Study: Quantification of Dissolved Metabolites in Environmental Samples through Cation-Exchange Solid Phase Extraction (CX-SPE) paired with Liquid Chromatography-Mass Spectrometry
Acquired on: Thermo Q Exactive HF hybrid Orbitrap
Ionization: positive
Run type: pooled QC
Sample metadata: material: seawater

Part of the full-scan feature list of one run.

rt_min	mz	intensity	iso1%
7.34	140.071	2.5e4	-
7.34	416.374	1.7e4	-
7.36	237.076	2.1e4	-
7.36	189.066	2.1e4	-
7.37	354.337	1.1e5	-
7.37	170.104	1.1e5	-
7.37	97.065	2.6e4	-
7.37	150.113	2.6e4	-
7.37	220.134	2.0e4	-
7.37	198.113	1.7e4	-
7.39	133.099	9.7e4	-
7.39	134.033	5.5e4	-
7.39	345.121	3.6e4	-
7.39	323.139	3.1e4	-
7.39	139.031	2.5e4	-
7.39	462.144	2.2e4	-
7.39	536.166	2.0e4	-
7.39	224.100	2.0e4	-
7.39	158.166	1.8e4	-
7.39	116.052	1.7e4	-
7.40	86.097	1.1e5	-
7.40	113.048	2.3e4	-
7.40	131.118	1.8e4	-
7.42	214.127	9.2e4	-
7.42	175.102	5.0e4	-
7.42	163.076	3.1e4	-
7.42	533.444	2.7e4	-
7.42	216.096	2.7e4	-
7.42	164.108	2.1e4	-
7.43	87.094	5.4e4	-
7.43	422.203	2.5e4	-
7.43	312.145	1.9e4	-
7.46	182.166	3.4e4	-
7.46	126.078	3.3e4	-
7.46	113.060	2.8e4	-
7.46	394.190	2.7e4	-
7.46	111.045	2.7e4	-
7.46	345.182	2.4e4	-
7.48	579.689	5.5e4	-
7.48	84.081	4.8e4	-
